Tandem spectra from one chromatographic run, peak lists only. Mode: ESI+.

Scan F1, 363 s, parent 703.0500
INTENSE (20-100%) at m/z 363.0185.
MODERATE (5-20%) at m/z 169.0294, 257.0247, 364.0193, 365.0158.
FAINT (0-5%) at m/z 153.0321, 185.0039, 258.0352, 361.1020, 366.0259.

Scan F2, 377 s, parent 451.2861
INTENSE (20-100%) at m/z 268.2644.
MODERATE (5-20%) at m/z 109.0656, 167.0703, 269.2652, 344.1147.
FAINT (0-5%) at m/z 143.0881, 145.1030, 163.1105, 169.0944, 181.1221, 216.9793, 349.2198.

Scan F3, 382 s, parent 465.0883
INTENSE (20-100%) at m/z 322.9882.
MODERATE (5-20%) at m/z 113.0405, 115.0743, 169.0301, 216.9795, 257.0231, 323.9862, 324.9834.
FAINT (0-5%) at m/z 143.1057, 258.0345.

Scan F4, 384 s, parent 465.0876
INTENSE (20-100%) at m/z 322.9876, 324.9846.
MODERATE (5-20%) at m/z 115.0751, 128.9987, 169.0294, 216.9781, 257.0280, 323.9884.
FAINT (0-5%) at m/z 113.0430, 143.1063, 187.0337, 325.9774, 340.9968, 465.0889.

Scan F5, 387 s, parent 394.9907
INTENSE (20-100%) at m/z 169.0293, 257.0271, 258.0343.
MODERATE (5-20%) at m/z 187.0376, 259.0261, 321.9814.
FAINT (0-5%) at m/z 97.0636, 113.0409, 125.0049, 153.0349, 170.0293, 171.0232, 185.0068, 260.0310, 379.3097.

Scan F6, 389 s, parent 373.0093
INTENSE (20-100%) at m/z 113.0417.
MODERATE (5-20%) at m/z 103.9748, 111.0271, 112.0335, 114.0475, 129.0369, 136.9541, 142.9971, 145.0147, 161.0094.
FAINT (0-5%) at m/z 73.0115, 101.0434, 104.9824, 107.0165, 115.0226, 130.0432, 144.0079, 162.0151.

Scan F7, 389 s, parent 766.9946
INTENSE (20-100%) at m/z 257.0272, 258.0326, 321.9795, 394.9915.
MODERATE (5-20%) at m/z 169.0283, 185.0064, 259.0259, 322.9817, 323.9763, 395.9934, 396.9880.
FAINT (0-5%) at m/z 226.0451, 260.0289, 288.9974, 339.9888, 397.9885.

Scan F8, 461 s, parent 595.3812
INTENSE (20-100%) at m/z 595.3821.
FAINT (0-5%) at m/z 593.3969.

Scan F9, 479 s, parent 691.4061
INTENSE (20-100%) at m/z 691.4042.
MODERATE (5-20%) at m/z 413.1808, 519.2971.
FAINT (0-5%) at m/z 173.1306, 181.1236, 689.4120.

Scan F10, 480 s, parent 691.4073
INTENSE (20-100%) at m/z 691.4039.
MODERATE (5-20%) at m/z 335.2583, 413.1764, 519.2996, 689.4280.
FAINT (0-5%) at m/z 145.1004, 197.0619.

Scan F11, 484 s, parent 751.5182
INTENSE (20-100%) at m/z 751.5198.
FAINT (0-5%) at m/z 89.0601, 247.2104, 291.2338, 313.2711, 749.4426.

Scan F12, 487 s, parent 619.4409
INTENSE (20-100%) at m/z 540.0074, 619.4402.
MODERATE (5-20%) at m/z 393.9699, 455.9880, 475.9953, 477.9894, 558.0191.
FAINT (0-5%) at m/z 289.9412, 291.9402, 331.9544, 333.9463, 351.9630, 353.9532, 413.9764, 415.9724, 457.9874, 478.9830, 541.0126.

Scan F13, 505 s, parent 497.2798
INTENSE (20-100%) at m/z 441.2164, 497.2818.
MODERATE (5-20%) at m/z 442.2182.
FAINT (0-5%) at m/z 495.2611.

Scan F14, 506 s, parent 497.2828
INTENSE (20-100%) at m/z 441.2184, 497.2838.
MODERATE (5-20%) at m/z 442.2209.

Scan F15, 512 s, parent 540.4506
INTENSE (20-100%) at m/z 89.0609, 133.0865, 177.1125, 327.2020, 328.1995, 497.2795, 498.2886.

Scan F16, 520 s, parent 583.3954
INTENSE (20-100%) at m/z 581.3672, 583.3930.
MODERATE (5-20%) at m/z 455.3711, 558.0130.

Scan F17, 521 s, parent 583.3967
INTENSE (20-100%) at m/z 583.3925.
MODERATE (5-20%) at m/z 117.0911, 581.3674.
FAINT (0-5%) at m/z 183.0447, 455.3759.

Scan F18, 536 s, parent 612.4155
INTENSE (20-100%) at m/z 612.4155.
FAINT (0-5%) at m/z 611.3994.

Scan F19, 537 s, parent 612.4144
INTENSE (20-100%) at m/z 612.4160.
FAINT (0-5%) at m/z 140.0672.

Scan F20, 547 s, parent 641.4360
INTENSE (20-100%) at m/z 171.0128, 641.4343.
MODERATE (5-20%) at m/z 153.0010, 155.0189, 391.3041.
FAINT (0-5%) at m/z 392.3144, 517.3921.

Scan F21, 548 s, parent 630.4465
INTENSE (20-100%) at m/z 175.1344, 447.2926, 575.2657, 607.2933.
MODERATE (5-20%) at m/z 108.0858, 115.0738, 117.0924, 233.1783, 313.1949, 331.2124, 371.2424, 389.2467, 505.3416, 547.2776, 563.3828.

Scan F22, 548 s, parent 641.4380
INTENSE (20-100%) at m/z 641.4354.
MODERATE (5-20%) at m/z 171.0127, 391.3065.
FAINT (0-5%) at m/z 137.0094, 153.0042, 155.0196, 447.2893, 517.3940, 638.3052.

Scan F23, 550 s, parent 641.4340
INTENSE (20-100%) at m/z 171.0132, 641.4390.
MODERATE (5-20%) at m/z 391.3085.
FAINT (0-5%) at m/z 153.0042, 155.0136, 180.2260.

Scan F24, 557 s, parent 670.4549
INTENSE (20-100%) at m/z 670.4562.
MODERATE (5-20%) at m/z 148.9977, 155.0139, 392.3044, 543.3700, 573.4864, 622.0328, 667.4090, 668.4050.
FAINT (0-5%) at m/z 171.0084, 173.0120, 391.3109, 575.5074.

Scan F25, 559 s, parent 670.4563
INTENSE (20-100%) at m/z 670.4584.
FAINT (0-5%) at m/z 117.0910, 171.0227, 389.2578, 392.3130, 505.3371, 543.3777, 573.4848, 575.5143, 667.3715, 667.4055, 668.4014.

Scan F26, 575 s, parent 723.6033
INTENSE (20-100%) at m/z 723.6038.

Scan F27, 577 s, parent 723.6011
INTENSE (20-100%) at m/z 723.6031.

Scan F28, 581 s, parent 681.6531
INTENSE (20-100%) at m/z 381.3860, 382.3872, 645.6321, 646.6318.
MODERATE (5-20%) at m/z 353.2862, 364.3603, 647.6347, 663.6467, 664.6418, 681.6497.

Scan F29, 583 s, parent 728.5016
INTENSE (20-100%) at m/z 728.4993.
FAINT (0-5%) at m/z 186.1223, 447.2926.

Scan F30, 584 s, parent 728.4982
INTENSE (20-100%) at m/z 728.4977.
FAINT (0-5%) at m/z 244.1662, 337.1070, 447.2926, 505.3304.

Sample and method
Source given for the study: food metagenome
Acquired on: maXis
Study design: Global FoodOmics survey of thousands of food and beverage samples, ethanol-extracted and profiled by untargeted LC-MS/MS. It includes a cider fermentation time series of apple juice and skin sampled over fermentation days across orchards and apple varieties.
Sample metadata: material: food; method: C18 reverse phase, positive ESI, maXis Impact HD
Project: GFOP - Food - Plate1-26;28
